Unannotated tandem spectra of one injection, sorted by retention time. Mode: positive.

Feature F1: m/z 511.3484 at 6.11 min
strong (>30%): 511.350
medium (5-30%): 161.137 184.068 215.016 333.208 335.223 467.360 509.293

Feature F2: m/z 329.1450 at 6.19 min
strong (>30%): 146.074 163.079 177.058 178.102
medium (5-30%): 105.072 107.053 117.074 121.066 131.051 135.048 135.084 145.069 147.047 147.080 149.063 151.079 161.065 162.070 164.083 177.090 179.107 269.125
weak (<5%): 133.068 150.069 178.060 311.132

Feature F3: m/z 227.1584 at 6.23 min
strong (>30%): 135.094 136.102 227.159
medium (5-30%): 108.071 121.078 137.102
weak (<5%): 136.073 149.104

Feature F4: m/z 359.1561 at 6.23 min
strong (>30%): 177.058 193.089 208.113
medium (5-30%): 127.040 133.066 135.045 145.050 149.062 151.079 161.062 162.071 165.092 176.086 177.094 178.061 179.072 181.089 192.082 194.098 207.106 209.090 209.117
weak (<5%): 85.030 97.030 105.071 148.090 164.086 180.084 195.103 302.119 359.151

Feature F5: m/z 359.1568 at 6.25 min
strong (>30%): 177.058 193.089 208.113
medium (5-30%): 85.030 97.030 127.040 133.066 135.047 137.062 145.052 149.062 150.072 151.079 161.063 162.067 163.075 165.093 175.079 176.086 177.093 178.066 179.073 181.088 191.075 192.081 194.093 207.103 209.115
weak (<5%): 105.071 136.053 165.058 167.073 195.098 209.085 359.153

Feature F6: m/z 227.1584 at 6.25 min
strong (>30%): 121.077 136.102 227.158
medium (5-30%): 135.093 137.106

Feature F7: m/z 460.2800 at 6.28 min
strong (>30%): 119.087 135.082
medium (5-30%): 107.087 120.090 281.144
weak (<5%): 129.057 136.086 415.219

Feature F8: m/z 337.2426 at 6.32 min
strong (>30%): 337.243
medium (5-30%): 335.228

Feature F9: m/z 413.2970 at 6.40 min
strong (>30%): 119.088 413.298
medium (5-30%): 81.075 120.090 133.103 135.080
weak (<5%): 98.984 259.096 304.136 411.220

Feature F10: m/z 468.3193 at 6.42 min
strong (>30%): 184.077
medium (5-30%): 104.109 125.000 185.080 285.250 468.319
weak (<5%): 86.097 450.308

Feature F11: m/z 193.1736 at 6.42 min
strong (>30%): 121.077 136.101 137.110 138.069 193.175
medium (5-30%): 107.054 108.070 110.075 122.085 123.048 135.048 135.093 138.111 149.114 150.115
weak (<5%): 151.121 178.148

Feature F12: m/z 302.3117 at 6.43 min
strong (>30%): 302.312
medium (5-30%): 88.078 106.088 284.302
weak (<5%): 137.058 186.095 198.097 300.219

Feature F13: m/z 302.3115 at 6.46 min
strong (>30%): 302.313
medium (5-30%): 106.090 147.062 284.302
weak (<5%): 300.229

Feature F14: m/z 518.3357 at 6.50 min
strong (>30%): 184.077
medium (5-30%): 104.109 125.002 185.079 518.335

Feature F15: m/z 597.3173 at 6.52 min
strong (>30%): 337.281
medium (5-30%): 155.013 263.242 338.285
weak (<5%): 173.024 335.081

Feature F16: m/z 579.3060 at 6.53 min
strong (>30%): 155.013 337.281
medium (5-30%): 95.087 98.986 109.103 121.103 245.232 263.242 264.247 317.068 338.285
weak (<5%): 123.118 133.101 147.120 156.016 163.151

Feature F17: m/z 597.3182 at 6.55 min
strong (>30%): 337.281
medium (5-30%): 155.013 263.243 338.285
weak (<5%): 98.986 173.024 261.043 335.081

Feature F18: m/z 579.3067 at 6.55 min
strong (>30%): 155.013 263.243 337.281
medium (5-30%): 95.087 98.986 109.103 156.017 245.231 264.247 317.070 338.286
weak (<5%): 81.071 149.136

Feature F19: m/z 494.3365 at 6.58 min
strong (>30%): 184.077
medium (5-30%): 104.109 125.002 185.080 311.265 494.336
weak (<5%): 476.327

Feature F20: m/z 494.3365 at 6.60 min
strong (>30%): 184.077
medium (5-30%): 104.109 125.002 185.080 494.336
weak (<5%): 311.265

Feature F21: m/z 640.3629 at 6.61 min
strong (>30%): 188.096 337.282 556.317
medium (5-30%): 122.062 140.073 152.074 170.084 206.107 220.041 294.080 338.285 538.308 557.322 586.330 604.340
weak (<5%): 189.099 539.308

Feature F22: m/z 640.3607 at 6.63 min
strong (>30%): 188.096 337.282 556.317
medium (5-30%): 122.062 140.073 152.074 170.086 206.106 220.042 294.079 338.284 538.305 539.308 557.320 586.330 604.340

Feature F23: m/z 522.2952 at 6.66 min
strong (>30%): 337.282
medium (5-30%): 88.043 98.985 155.014 173.025 184.078 263.244 338.285 350.277
weak (<5%): 109.104 123.120 264.247 339.252

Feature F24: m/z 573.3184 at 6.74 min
strong (>30%): 313.281
medium (5-30%): 155.013 314.284

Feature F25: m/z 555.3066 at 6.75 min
strong (>30%): 155.013 313.282
medium (5-30%): 98.986 239.242 314.283 317.070
weak (<5%): 393.251

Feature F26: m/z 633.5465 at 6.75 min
strong (>30%): 147.048 313.281 339.257
medium (5-30%): 141.129 148.050 155.015 239.243 263.241 281.255 299.265 300.274 314.284 317.212 337.273 340.261
weak (<5%): 97.101 137.139 161.134 173.024 173.136 177.164 199.172 201.161 245.236 315.286 407.345

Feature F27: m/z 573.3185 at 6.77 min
strong (>30%): 313.281
medium (5-30%): 155.014 314.285
weak (<5%): 239.243

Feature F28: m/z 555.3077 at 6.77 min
strong (>30%): 155.014 313.280
medium (5-30%): 98.986 220.039 239.242 314.283 393.250
weak (<5%): 95.087 123.120 317.070

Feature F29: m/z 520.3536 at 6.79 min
strong (>30%): 184.077
medium (5-30%): 104.109 125.002 185.081 520.354
weak (<5%): 502.342

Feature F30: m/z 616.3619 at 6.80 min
strong (>30%): 188.097 313.282 339.299 532.317
medium (5-30%): 122.063 140.073 152.073 170.084 206.106 220.042 283.025 294.080 314.285 340.302 514.309 515.313 533.321 540.018 580.340
weak (<5%): 562.328

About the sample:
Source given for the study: food metagenome
Acquired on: maXis
Setting: solid material, frozen
Extract: ethanol-water (19:1)
Method: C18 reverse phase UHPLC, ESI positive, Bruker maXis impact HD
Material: Chocolate_syrup_thin_type
Food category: food_source_plant
Project: GFOP - Food - Beverage - Data set 1
